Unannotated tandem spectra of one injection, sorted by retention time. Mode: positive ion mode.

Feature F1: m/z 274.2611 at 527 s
100.0450 9
106.0590 5
191.0672 4
212.2248 5
218.1032 4
230.2303 5
254.2318 6
256.2469 13
257.2534 6
274.2620 100

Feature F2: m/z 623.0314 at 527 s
289.9298 7
331.9450 14
351.9532 8
353.9496 10
393.9636 13
395.9618 9
413.9680 11
415.9666 20
455.9798 26
475.9902 21
477.9816 38
478.9817 9
540.0021 99
541.0084 12
558.0134 41
620.5854 9
621.5266 8
623.0316 100

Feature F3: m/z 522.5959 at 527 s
123.0927 2
237.0947 2
268.2893 2
270.3026 3
295.1367 2
298.3375 3
323.1347 2
519.5219 3
520.4803 3
520.5792 5
522.5942 100

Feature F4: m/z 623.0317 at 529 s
125.9654 4
204.9560 4
289.9313 5
331.9448 5
351.9505 10
373.9523 6
393.9668 13
413.9724 10
415.9682 21
455.9850 19
457.9746 6
475.9882 12
477.9857 27
540.0039 100
541.0056 8
558.0166 23
620.5802 7
623.0297 91

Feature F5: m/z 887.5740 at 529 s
515.2438 1
547.2784 1
575.2635 6
576.2744 2
591.2634 2
592.2657 2
593.2744 2
609.2687 1
827.5357 3
828.5402 1
856.5363 1
869.5558 1
870.5596 1
885.5530 4
887.5715 100

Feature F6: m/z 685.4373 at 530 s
221.0655 3
252.2582 4
264.2551 11
265.2416 4
282.2664 21
283.2715 6
300.2792 10
355.0598 5
359.0190 9
429.0832 6
630.6230 4
648.6285 6
649.6287 3
666.6382 17
667.6444 7
682.6360 5
683.6006 5
685.4374 100

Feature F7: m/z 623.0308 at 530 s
289.9302 8
290.9166 6
331.9479 14
349.9548 7
351.9481 8
393.9658 20
413.9699 10
415.9648 11
455.9819 18
475.9895 18
477.9855 39
540.0019 84
541.0073 12
558.0142 28
559.0146 6
620.4461 7
620.5833 9
623.0314 100

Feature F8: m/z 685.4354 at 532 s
123.0146 3
221.0667 5
239.0788 4
264.2525 13
265.2402 3
282.2670 19
300.2831 4
355.0599 4
359.0214 7
429.0819 3
648.6464 5
666.6406 15
667.6422 7
668.6449 3
682.6138 3
683.5901 4
683.6262 5
685.4362 100

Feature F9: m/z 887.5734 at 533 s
515.2405 1
517.2523 1
533.2557 1
534.2521 1
575.2646 3
576.2675 1
591.2522 1
593.2742 2
594.2780 1
827.5494 3
828.5508 2
855.5434 1
869.5550 1
870.5679 1
885.5557 1
887.5717 100

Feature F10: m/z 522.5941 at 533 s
123.0178 1
137.0339 2
268.2860 1
270.3010 3
277.1254 2
296.3168 1
298.3386 2
519.3176 1
520.4459 2
520.5812 5
522.5944 100

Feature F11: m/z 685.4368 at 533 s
193.0665 3
252.2547 3
264.2563 5
265.2422 4
282.2656 9
283.2682 4
300.2764 7
301.2846 3
359.0221 6
429.0834 4
666.6360 15
667.6377 3
682.3042 3
683.4376 5
683.5261 4
683.5818 7
683.6337 6
685.4371 100

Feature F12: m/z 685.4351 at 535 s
95.0550 3
149.0235 3
207.0795 5
264.2566 6
265.2437 3
282.2663 10
300.2824 8
355.0593 4
359.0270 4
648.6277 5
666.6484 7
667.6428 6
683.4993 3
683.5497 6
683.6313 8
685.4368 100

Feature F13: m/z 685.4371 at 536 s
264.2560 4
265.2372 4
267.1121 5
282.2672 8
300.2825 8
648.6332 7
666.6373 9
667.6515 6
682.5720 4
683.5824 11
683.6339 6
685.4388 100

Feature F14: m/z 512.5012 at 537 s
88.0446 6
123.0188 9
181.0629 6
197.0597 5
228.2150 8
240.2248 5
256.2488 100
257.2541 18
274.2602 7
283.2508 95
284.2545 15
311.2833 5
509.2598 5
509.5813 20
510.4430 5
510.5015 11
510.5562 61
512.5027 65

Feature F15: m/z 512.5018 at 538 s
123.0229 5
134.0647 4
209.0610 6
224.0797 5
228.2179 7
235.1144 4
237.0943 4
256.2496 100
257.2513 16
274.2640 6
283.2517 60
284.2545 14
311.2845 9
509.5432 16
509.5851 12
510.4921 5
510.5585 36
512.5059 69

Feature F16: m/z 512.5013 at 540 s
123.0152 5
228.2165 15
240.2233 5
256.2505 100
257.2516 17
283.2517 82
284.2547 22
295.1367 4
509.2600 6
509.5496 21
510.4740 7
510.5578 48
512.5009 68

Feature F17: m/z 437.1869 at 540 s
209.0596 9
237.0952 7
381.1796 7
435.1781 6
435.2195 13
435.2630 8
435.3018 6
437.1901 100

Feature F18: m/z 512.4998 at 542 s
88.0436 6
109.0743 6
228.2216 8
237.0903 10
256.2488 97
257.2521 28
274.2617 10
283.2505 100
284.2529 12
312.2892 5
509.2950 6
509.5746 31
510.4147 6
510.4899 11
510.5589 70
512.5009 75

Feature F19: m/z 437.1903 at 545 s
253.0928 4
269.1263 5
295.1035 5
381.1830 4
435.2254 6
435.3084 8
437.1894 100

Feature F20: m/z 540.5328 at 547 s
237.0947 6
256.2495 46
257.2529 14
274.2620 5
282.2669 4
283.2525 18
284.2815 26
285.2868 6
298.3388 5
311.2847 46
312.2861 11
478.4969 5
537.2526 5
537.4870 7
537.5773 37
538.5288 12
538.5908 100
540.5330 55

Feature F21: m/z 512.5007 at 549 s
88.0461 6
107.9373 7
228.2154 7
256.2494 100
257.2540 22
274.2570 14
283.2528 75
284.2523 22
311.2730 5
381.1843 5
450.4631 9
469.3627 6
509.5548 12
510.4987 15
510.5570 71
512.5004 53

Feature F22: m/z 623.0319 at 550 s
269.9217 6
287.9356 5
289.9311 7
331.9418 7
351.9553 7
353.9470 5
393.9640 20
413.9716 17
415.9674 11
455.9832 15
457.9787 5
475.9911 15
477.9856 34
478.9870 5
540.0039 92
541.0051 12
558.0154 33
623.0314 100

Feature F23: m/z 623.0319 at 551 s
289.9315 6
331.9455 9
333.9385 4
351.9523 6
393.9639 18
413.9704 12
415.9673 9
455.9849 15
457.9776 6
475.9914 18
477.9848 37
540.0043 81
541.0073 9
558.0166 27
623.0317 100

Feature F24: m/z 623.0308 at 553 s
287.9358 4
289.9329 5
331.9454 10
349.9556 4
351.9497 7
373.9556 4
393.9635 19
395.9599 5
413.9717 14
415.9666 12
455.9827 15
475.9888 18
477.9859 37
478.9819 4
540.0046 92
541.0068 11
558.0161 30
623.0321 100

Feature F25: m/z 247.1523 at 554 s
83.0304 3
107.0319 10
124.0614 100
125.0640 6
148.0637 29
149.0679 2
165.0925 9
189.0947 2

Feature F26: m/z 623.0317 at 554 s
289.9315 4
331.9432 9
351.9512 7
353.9475 5
393.9662 20
413.9703 13
415.9677 13
455.9837 16
457.9803 6
475.9913 24
477.9856 33
478.9849 5
540.0043 88
541.0062 9
558.0146 33
623.0319 100

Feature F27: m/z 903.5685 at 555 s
226.9348 10
515.2416 12
519.2362 14
520.2451 26
521.2449 14
531.2407 10
547.2694 28
548.2703 20
575.2667 100
576.2655 38
593.2720 17
606.2844 44
607.2919 23
661.3014 78
662.3093 30
886.5693 19
901.5411 14
903.5688 78

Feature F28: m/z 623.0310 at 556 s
289.9304 8
290.9174 6
291.9249 6
329.9490 6
331.9457 12
333.9395 5
351.9526 8
393.9634 23
413.9710 16
415.9645 16
455.9846 19
457.9774 9
475.9893 26
477.9865 36
540.0040 100
541.0064 7
558.0150 37
623.0314 99

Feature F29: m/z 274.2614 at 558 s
80.9166 5
88.0439 10
106.0599 8
230.1216 4
230.2268 7
254.2334 12
256.2509 16
272.1292 4
272.2512 5
274.2614 100

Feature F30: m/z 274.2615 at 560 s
70.0314 6
80.9167 7
88.0468 10
100.0463 5
102.0645 6
106.0573 5
124.0628 5
148.0652 9
230.2332 7
254.2337 7
256.2496 21
272.2474 5
274.2623 100

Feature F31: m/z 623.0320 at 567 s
125.9663 5
287.9350 5
289.9314 8
329.9492 5
331.9438 12
351.9520 9
373.9554 4
393.9640 19
413.9696 12
415.9667 13
455.9824 17
457.9775 6
475.9899 20
477.9860 36
540.0037 93
541.0067 11
558.0153 32
623.0317 100

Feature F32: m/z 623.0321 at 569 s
269.9231 5
289.9309 7
290.9163 5
331.9428 10
351.9517 9
353.9450 5
393.9636 22
395.9606 5
413.9713 14
415.9666 13
455.9819 21
457.9783 6
475.9901 23
477.9857 36
540.0042 95
541.0062 12
558.0161 30
623.0318 100

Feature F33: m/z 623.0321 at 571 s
287.9357 4
289.9313 5
331.9441 9
351.9522 5
353.9484 4
393.9652 17
395.9601 4
413.9713 12
415.9685 12
455.9832 15
457.9775 4
475.9892 20
477.9861 33
540.0041 86
541.0075 9
558.0159 28
623.0317 100

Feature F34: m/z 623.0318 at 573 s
289.9309 6
290.9167 4
329.9489 5
331.9440 10
351.9513 7
353.9466 4
393.9641 18
395.9610 5
413.9710 12
415.9654 13
455.9832 16
457.9796 6
475.9899 21
477.9857 34
540.0044 89
541.0054 8
558.0150 28
623.0314 100

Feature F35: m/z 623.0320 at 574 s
289.9305 7
331.9445 9
351.9519 8
353.9483 4
373.9570 4
393.9641 21
413.9706 13
415.9666 15
455.9830 16
457.9796 6
475.9901 20
477.9846 36
540.0040 93
541.0068 8
558.0159 29
559.0191 4
623.0314 100

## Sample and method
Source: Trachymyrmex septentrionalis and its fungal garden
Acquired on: impact HD
Study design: Extracts of Trachymyrmex septentrionalis fungus gardens were collected on sampling trips in New Jersey (2017) and North Carolina (2019) and profiled by LC-MS/MS. The design is observational, comparing sampling region and garden chamber, with blanks, QC and standards included.
Sample: material: fungus garden; latitude and longitude as deposited: 34.61 N, 78.62 W; extract: dichloromethane:methanol 2:1
Title: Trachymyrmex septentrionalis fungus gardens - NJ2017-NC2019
